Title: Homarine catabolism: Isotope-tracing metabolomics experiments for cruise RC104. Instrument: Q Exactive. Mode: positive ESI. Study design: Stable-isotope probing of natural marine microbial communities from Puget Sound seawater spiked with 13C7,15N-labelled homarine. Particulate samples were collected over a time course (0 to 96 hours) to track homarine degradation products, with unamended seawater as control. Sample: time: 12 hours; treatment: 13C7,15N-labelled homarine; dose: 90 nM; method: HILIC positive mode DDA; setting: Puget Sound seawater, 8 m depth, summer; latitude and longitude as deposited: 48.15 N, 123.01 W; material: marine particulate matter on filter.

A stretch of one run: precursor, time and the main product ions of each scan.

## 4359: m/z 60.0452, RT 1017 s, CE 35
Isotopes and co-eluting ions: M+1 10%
60.0452 = 100; 60.0645 = 39; 60.0582 = 13

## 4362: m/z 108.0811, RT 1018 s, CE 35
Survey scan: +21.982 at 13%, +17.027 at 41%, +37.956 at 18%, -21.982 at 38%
108.0812 = 100; 50.9449 = 2

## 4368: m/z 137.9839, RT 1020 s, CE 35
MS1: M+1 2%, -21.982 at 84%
95.0609 = 100; 96.9578 = 63; 114.9681 = 57; 119.1053 = 27; 64.0957 = 22

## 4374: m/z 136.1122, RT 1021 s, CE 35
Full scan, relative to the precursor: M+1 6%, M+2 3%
136.1122 = 100; 121.0889 = 2

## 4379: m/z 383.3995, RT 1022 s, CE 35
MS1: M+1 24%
193.1337 = 100; 220.8302 = 67; 122.0269 = 64; 91.9469 = 60; 316.7622 = 59; 103.9405 = 58; 81.9537 = 58; 99.0847 = 57; 136.1624 = 56; 262.7418 = 55

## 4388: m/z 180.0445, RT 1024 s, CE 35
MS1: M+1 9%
134.0126 = 100; 116.0022 = 47; 56.9656 = 42; 174.9849 = 35; 152.0232 = 23; 97.9919 = 17; 157.0286 = 14; 156.9870 = 9; 152.0165 = 3; 139.0180 = 3; 156.9806 = 3

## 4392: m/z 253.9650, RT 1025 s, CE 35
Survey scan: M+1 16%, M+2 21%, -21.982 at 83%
230.9499 = 100; 212.9385 = 95; 248.9538 = 38; 128.9538 = 22; 253.9650 = 11; 187.2136 = 7; 94.8925 = 7; 159.9989 = 7

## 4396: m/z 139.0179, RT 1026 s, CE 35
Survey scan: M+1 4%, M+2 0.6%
56.9656 = 100; 97.9919 = 19; 116.0023 = 14; 54.9785 = 9; 99.8910 = 8; 53.0110 = 7

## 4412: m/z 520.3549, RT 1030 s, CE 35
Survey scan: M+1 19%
220.2763 = 100; 363.1718 = 88; 251.0469 = 77; 419.2350 = 67; 307.1101 = 60; 76.1019 = 48; 475.2976 = 41; 290.0182 = 39; 107.0427 = 33; 76.8999 = 32; 67.9701 = 31

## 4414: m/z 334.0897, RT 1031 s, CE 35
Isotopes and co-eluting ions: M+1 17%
288.0576 = 100; 306.0681 = 67; 310.9164 = 27; 286.0423 = 13; 128.9537 = 12; 311.0735 = 10; 304.0522 = 7; 288.9330 = 6; 292.9050 = 6; 311.0439 = 5; 204.9011 = 4; 222.9108 = 4; 270.0486 = 4; 328.9258 = 4; 329.0841 = 4; 205.9753 = 4; 152.9670 = 4; 59.8890 = 3

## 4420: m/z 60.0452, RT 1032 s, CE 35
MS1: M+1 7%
60.0452 = 100; 60.0645 = 29

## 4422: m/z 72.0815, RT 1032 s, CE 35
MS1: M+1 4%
72.0816 = 100; 55.0551 = 20; 57.0582 = 6; 56.0503 = 1

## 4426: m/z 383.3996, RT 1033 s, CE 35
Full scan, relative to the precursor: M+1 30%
219.1599 = 100; 219.1728 = 66; 193.1337 = 43; 128.9533 = 36; 73.0584 = 27

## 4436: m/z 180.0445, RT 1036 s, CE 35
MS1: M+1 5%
134.0127 = 100; 116.0023 = 57; 56.9656 = 53; 174.9850 = 48; 152.0232 = 25; 97.9918 = 20; 156.9870 = 15; 157.0285 = 13; 156.9807 = 4; 139.0176 = 3; 78.8924 = 3; 153.0092 = 3; 139.1327 = 3; 161.0166 = 3; 173.9062 = 2; 76.9302 = 2; 174.9443 = 2; 173.8972 = 2; 134.9986 = 2; 130.9767 = 2

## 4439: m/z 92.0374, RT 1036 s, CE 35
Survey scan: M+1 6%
52.0190 = 100; 65.0267 = 19; 84.0094 = 11; 76.0400 = 9

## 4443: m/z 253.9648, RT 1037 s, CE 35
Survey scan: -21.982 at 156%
212.9384 = 100; 230.9506 = 85; 248.9529 = 45; 218.7691 = 36; 128.9539 = 21; 253.9657 = 17; 206.1594 = 7; 168.0313 = 7; 213.9663 = 7; 58.0315 = 6

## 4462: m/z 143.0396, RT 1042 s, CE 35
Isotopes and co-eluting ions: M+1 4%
120.0240 = 100; 97.0082 = 19; 138.0345 = 8; 100.1128 = 7; 143.0401 = 5; 60.9585 = 4; 78.9020 = 4; 73.9846 = 3; 57.0151 = 3; 130.8410 = 3

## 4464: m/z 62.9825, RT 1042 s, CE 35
62.9825 = 100; 55.8963 = 8; 56.3428 = 7; 54.1875 = 7

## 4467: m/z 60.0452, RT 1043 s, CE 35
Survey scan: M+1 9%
60.0452 = 100; 60.0645 = 25

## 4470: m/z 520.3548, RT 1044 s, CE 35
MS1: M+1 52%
307.1094 = 100; 251.0471 = 98; 363.1721 = 90; 419.2342 = 70; 128.9538 = 39; 424.8129 = 38; 113.1382 = 38; 475.2982 = 37; 160.1662 = 36; 408.2730 = 35; 398.8341 = 35; 325.2674 = 34; 214.9247 = 34; 86.0756 = 31; 96.0325 = 29; 79.0934 = 28; 82.0095 = 27

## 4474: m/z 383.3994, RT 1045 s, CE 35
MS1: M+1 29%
193.1337 = 100; 183.8078 = 92; 376.0077 = 85; 360.3334 = 83; 300.2698 = 82; 336.1978 = 80; 283.2303 = 79; 213.8874 = 78; 63.9922 = 77; 204.0230 = 76; 54.0134 = 71

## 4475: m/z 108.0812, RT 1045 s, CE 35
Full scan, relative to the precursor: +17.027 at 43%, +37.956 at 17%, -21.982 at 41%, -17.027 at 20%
108.0812 = 100; 68.0913 = 2

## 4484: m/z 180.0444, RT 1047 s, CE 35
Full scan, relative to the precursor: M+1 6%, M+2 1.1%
134.0126 = 100; 116.0023 = 54; 56.9656 = 49; 174.9850 = 47; 152.0232 = 25; 97.9918 = 23; 156.9872 = 15; 157.0287 = 9; 139.0184 = 5; 174.9433 = 3; 72.8976 = 2; 175.0388 = 2; 138.0553 = 2; 75.9855 = 2; 82.9854 = 2

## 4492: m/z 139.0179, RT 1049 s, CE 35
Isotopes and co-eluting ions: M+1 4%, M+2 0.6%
56.9656 = 100; 134.0126 = 20; 97.9918 = 16; 116.0024 = 11; 74.1079 = 8

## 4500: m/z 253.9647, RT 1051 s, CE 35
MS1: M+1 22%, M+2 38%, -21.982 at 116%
212.9385 = 100; 230.9503 = 92; 248.9538 = 44; 128.9538 = 11; 233.1360 = 8; 111.1363 = 8; 213.9401 = 7; 253.9638 = 7; 121.8414 = 7; 144.8117 = 7; 76.9444 = 7; 159.8372 = 7; 226.9901 = 7; 159.8296 = 6

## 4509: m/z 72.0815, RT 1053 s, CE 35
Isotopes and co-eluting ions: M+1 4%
72.0816 = 100; 55.0551 = 22; 57.0581 = 7; 56.0503 = 1

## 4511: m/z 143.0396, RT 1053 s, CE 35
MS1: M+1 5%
120.0240 = 100; 97.0082 = 17; 138.0345 = 9; 100.1127 = 7; 143.0395 = 7; 95.0498 = 5; 60.9585 = 4; 104.9677 = 3

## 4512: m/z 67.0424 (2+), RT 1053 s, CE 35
67.0423 = 100; 61.6281 = 82; 64.0631 = 79; 64.0695 = 78; 87.3717 = 74; 82.2778 = 72; 126.9944 = 70; 109.8392 = 69; 102.6851 = 67; 61.6302 = 66; 51.6984 = 65; 53.6687 = 62

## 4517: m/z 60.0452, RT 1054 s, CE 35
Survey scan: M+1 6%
60.0452 = 100; 60.0646 = 22

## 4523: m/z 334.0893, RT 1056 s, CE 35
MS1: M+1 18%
288.0578 = 100; 306.0682 = 84; 214.1541 = 45; 310.9156 = 38; 128.9537 = 13; 311.0738 = 12; 286.0423 = 10; 222.9121 = 9; 301.9998 = 9; 214.1416 = 9; 304.0528 = 8; 329.0846 = 6; 292.9049 = 6; 240.9225 = 6; 270.0484 = 5; 246.0109 = 5; 234.9944 = 5; 95.0859 = 4; 264.0216 = 4; 75.9159 = 4; 160.9244 = 3; 79.0935 = 3

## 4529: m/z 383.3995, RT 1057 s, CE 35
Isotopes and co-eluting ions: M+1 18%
193.1338 = 100; 295.1559 = 63; 336.7977 = 56; 126.9999 = 55; 84.8703 = 55; 119.8846 = 54

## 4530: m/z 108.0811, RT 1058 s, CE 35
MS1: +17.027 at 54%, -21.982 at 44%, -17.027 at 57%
108.0813 = 100; 79.0959 = 2

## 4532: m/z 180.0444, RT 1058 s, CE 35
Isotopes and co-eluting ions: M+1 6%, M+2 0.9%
134.0126 = 100; 116.0022 = 49; 56.9656 = 45; 174.9849 = 35; 152.0232 = 27; 97.9919 = 22; 156.9871 = 13; 157.0286 = 12; 174.9977 = 6; 139.0180 = 4

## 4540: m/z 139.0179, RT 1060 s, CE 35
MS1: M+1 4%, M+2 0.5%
56.9656 = 100; 97.9919 = 22; 116.0023 = 17; 134.0127 = 15; 109.1023 = 8; 50.9868 = 7; 74.0802 = 7

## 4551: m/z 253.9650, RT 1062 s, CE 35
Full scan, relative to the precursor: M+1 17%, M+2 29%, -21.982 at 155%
230.9503 = 100; 212.9386 = 93; 248.9533 = 47; 219.9913 = 18; 128.9538 = 18; 220.0037 = 14; 253.9642 = 9; 156.9022 = 8; 83.8654 = 8; 175.9278 = 8; 234.1984 = 8; 248.8464 = 7; 98.0231 = 7

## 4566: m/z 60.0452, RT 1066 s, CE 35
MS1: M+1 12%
60.0452 = 100; 60.0645 = 17

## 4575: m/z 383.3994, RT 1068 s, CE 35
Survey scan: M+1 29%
218.8399 = 100; 218.8530 = 66; 301.9958 = 38; 312.8215 = 36; 163.1295 = 31; 325.0139 = 31; 291.7501 = 30; 129.0596 = 30; 90.0442 = 30; 116.0721 = 29; 54.9998 = 28

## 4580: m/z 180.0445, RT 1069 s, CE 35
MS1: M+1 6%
134.0126 = 100; 174.9850 = 53; 116.0023 = 50; 56.9656 = 41; 152.0231 = 25; 97.9919 = 19; 156.9869 = 19; 157.0284 = 12; 174.9978 = 7; 139.0179 = 4; 156.9746 = 4; 138.8809 = 3; 72.9056 = 2; 156.9330 = 2

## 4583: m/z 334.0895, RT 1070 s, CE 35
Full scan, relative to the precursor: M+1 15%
288.0579 = 100; 306.0684 = 74; 310.9155 = 39; 216.7867 = 18; 329.0847 = 14; 128.9536 = 13; 311.0736 = 12; 286.0418 = 11; 216.7737 = 8; 270.0475 = 8; 304.0526 = 7; 222.9122 = 7; 246.0115 = 6; 292.9049 = 6; 284.9234 = 5; 264.0208 = 5; 301.9989 = 4; 320.0833 = 3; 78.9676 = 3; 154.9537 = 3

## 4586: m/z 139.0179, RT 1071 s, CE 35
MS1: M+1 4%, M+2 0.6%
56.9656 = 100; 116.0026 = 20; 97.9920 = 15

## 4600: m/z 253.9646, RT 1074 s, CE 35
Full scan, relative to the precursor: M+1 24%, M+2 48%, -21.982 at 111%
212.9386 = 100; 230.9503 = 86; 248.9532 = 40; 220.2568 = 24; 128.9538 = 21; 253.9651 = 13; 206.1483 = 7; 57.0707 = 6; 103.0677 = 6; 63.9996 = 6; 183.1924 = 6

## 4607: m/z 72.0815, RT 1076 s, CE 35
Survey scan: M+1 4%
72.0815 = 100; 55.0551 = 21; 57.0581 = 7; 56.0503 = 1; 53.0394 = 1

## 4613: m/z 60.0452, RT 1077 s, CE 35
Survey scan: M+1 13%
60.0452 = 100; 60.0645 = 15

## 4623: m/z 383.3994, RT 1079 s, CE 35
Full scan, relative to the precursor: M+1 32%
140.1387 = 100; 139.8276 = 88; 193.1343 = 87; 79.0268 = 84; 280.2363 = 79; 233.1131 = 78; 195.2390 = 77; 52.0387 = 75

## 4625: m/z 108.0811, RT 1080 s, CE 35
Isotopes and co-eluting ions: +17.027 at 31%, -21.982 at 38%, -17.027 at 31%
108.0812 = 100; 80.0502 = 2; 81.0455 = 2; 102.0756 = 2; 84.9942 = 2; 79.0704 = 2; 101.0434 = 2

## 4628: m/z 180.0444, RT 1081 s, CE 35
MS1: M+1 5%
134.0126 = 100; 116.0022 = 51; 174.9850 = 48; 56.9656 = 43; 152.0231 = 30; 156.9870 = 19; 97.9918 = 17; 157.0289 = 11; 139.0181 = 4; 156.9749 = 3; 72.9463 = 2; 138.0547 = 2; 108.0023 = 2

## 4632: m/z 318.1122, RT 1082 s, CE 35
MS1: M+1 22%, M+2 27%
313.1067 = 100; 295.0962 = 65; 290.0907 = 61; 248.0440 = 42; 294.9373 = 29; 254.0341 = 23; 292.9241 = 20; 272.0805 = 19; 288.0752 = 17; 272.0437 = 17; 270.0648 = 15; 227.0091 = 14; 128.9539 = 13; 318.1112 = 12; 268.0486 = 12; 70.9613 = 10; 185.0771 = 9; 312.9432 = 9; 82.9825 = 9; 56.8931 = 8

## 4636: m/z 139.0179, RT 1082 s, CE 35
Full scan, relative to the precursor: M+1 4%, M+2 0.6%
56.9656 = 100; 97.9920 = 14; 116.0023 = 12; 134.0128 = 11; 90.0157 = 9; 50.0755 = 8

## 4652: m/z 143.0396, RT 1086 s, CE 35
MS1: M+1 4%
120.0239 = 100; 97.0081 = 16; 138.0344 = 12; 100.1126 = 8; 143.0399 = 7; 95.0497 = 5; 60.9584 = 4; 102.0226 = 3

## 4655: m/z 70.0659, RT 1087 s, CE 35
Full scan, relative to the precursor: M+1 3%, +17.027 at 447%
70.0659 = 100; 53.0395 = 9; 68.0503 = 2

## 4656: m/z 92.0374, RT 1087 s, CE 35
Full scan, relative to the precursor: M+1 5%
52.0191 = 100; 65.0267 = 29; 86.3985 = 17; 69.5572 = 16; 70.1704 = 15; 53.1632 = 15
